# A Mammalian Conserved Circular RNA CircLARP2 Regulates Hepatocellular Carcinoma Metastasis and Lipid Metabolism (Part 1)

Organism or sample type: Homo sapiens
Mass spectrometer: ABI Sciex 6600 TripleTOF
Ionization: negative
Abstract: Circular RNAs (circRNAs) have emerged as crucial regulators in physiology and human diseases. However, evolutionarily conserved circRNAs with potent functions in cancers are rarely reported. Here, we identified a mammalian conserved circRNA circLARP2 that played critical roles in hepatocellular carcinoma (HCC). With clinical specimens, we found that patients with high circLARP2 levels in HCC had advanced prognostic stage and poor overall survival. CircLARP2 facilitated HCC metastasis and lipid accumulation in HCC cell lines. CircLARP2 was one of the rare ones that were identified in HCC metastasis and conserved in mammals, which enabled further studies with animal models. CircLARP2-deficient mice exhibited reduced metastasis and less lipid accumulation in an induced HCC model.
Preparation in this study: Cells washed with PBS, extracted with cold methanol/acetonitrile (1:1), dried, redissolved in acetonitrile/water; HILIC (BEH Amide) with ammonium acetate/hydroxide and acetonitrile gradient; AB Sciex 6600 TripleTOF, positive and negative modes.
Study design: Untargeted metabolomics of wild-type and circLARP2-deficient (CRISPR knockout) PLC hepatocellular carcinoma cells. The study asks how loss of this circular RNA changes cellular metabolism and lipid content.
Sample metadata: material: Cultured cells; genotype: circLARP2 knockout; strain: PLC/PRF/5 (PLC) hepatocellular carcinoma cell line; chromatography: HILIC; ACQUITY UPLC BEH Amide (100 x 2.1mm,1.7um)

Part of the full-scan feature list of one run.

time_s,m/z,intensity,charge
442,675.5105,1.1e5,1
443,735.5326,5.0e5,1
443,803.5206,1.2e5,1
444,690.4530,2.4e5,1
447,1442.8050,1.9e5,1
448,1269.7366,4.2e5,1
448,1167.7043,3.7e5,1
448,861.4930,1.1e5,-
449,1516.8430,3.6e5,1
449,734.5008,1.7e5,-
449,1337.7239,1.7e5,1
449,769.5053,1.5e5,-
449,1017.4988,1.5e5,1
449,1223.7291,1.1e5,-
449,1159.6470,1.1e5,1
450,824.5369,2.0e5,1
450,1035.6620,1.5e5,-
451,949.5115,4.4e5,1
451,1081.6671,2.1e5,1
451,1079.4682,1.2e5,-
451,1085.4841,1.0e5,-
452,706.5055,1.5e5,1
453,678.4738,4.0e5,1
453,843.5078,1.4e5,-
453,1036.6637,1.1e5,-
454,744.4893,1.7e5,-
454,720.4462,1.1e5,-
455,652.4577,8.4e5,1
455,1370.7841,5.5e5,1
455,780.4848,1.3e5,-
456,794.5102,9.7e5,1
456,1040.6413,7.9e5,1
456,701.5265,4.5e5,1
456,829.5355,3.8e5,1
456,1438.7548,2.9e5,1
456,592.4364,2.4e5,-
456,1397.7779,2.1e5,-
456,897.5232,1.9e5,-
456,1491.2620,1.9e5,-
456,1384.7708,1.8e5,-
456,1431.7685,1.6e5,-
456,1452.7562,1.4e5,-
457,793.5053,1.1e6,-
457,1423.2773,7.8e5,1
457,1388.7820,6.3e5,2
457,1484.7458,3.5e5,1
457,743.4893,2.8e5,-
457,1412.7480,2.6e5,1
457,1453.7608,2.5e5,-
457,1456.7698,2.4e5,2
457,1552.7360,2.3e5,1
457,994.6348,2.0e5,-
457,756.5214,1.5e5,-
457,1465.2583,1.3e5,-
457,866.8556,1.1e5,-
457,1407.6989,1.0e5,1
458,1490.7640,1.1e6,1
458,1384.2694,2.4e5,-
458,1454.2650,2.1e5,-
458,1418.7654,1.9e5,1
458,770.5048,1.8e5,-
458,1488.2566,1.6e5,-
458,1480.7391,1.6e5,-
458,1483.7421,1.4e5,-
458,862.4972,1.3e5,-
458,311.0206,1.3e5,-
458,877.4794,1.2e5,-
458,832.8596,1.2e5,-
459,1558.7503,3.0e5,1
459,1506.7385,2.1e5,1
459,1017.4659,9.7e4,-
461,794.5583,5.0e5,1
461,955.4954,3.1e5,-
461,1023.4822,1.6e5,1
461,901.5486,1.0e5,-
462,787.4783,1.2e5,-
462,374.9078,9.7e4,-
463,869.5216,9.1e5,1
463,719.4900,8.3e5,1
463,922.5634,3.2e5,1
463,1303.6718,1.4e5,1
463,756.4853,9.8e4,-
464,1167.7044,1.1e6,1
464,1219.6970,8.6e5,1
464,887.5084,8.3e5,1
464,1516.8408,3.4e5,1
464,446.3780,3.3e5,1
464,1287.6827,3.3e5,1
464,1107.6830,2.9e5,1
464,1061.6775,2.2e5,1
464,1235.6896,2.1e5,1
464,956.4994,1.7e5,-
464,508.8779,1.1e5,-
464,748.5101,1.1e5,-
465,762.5111,4.8e5,-
465,256.9557,3.8e5,-
466,1053.4587,2.5e5,-
466,666.4531,2.3e5,-
467,777.4961,4.8e5,1
467,920.5984,3.5e5,1
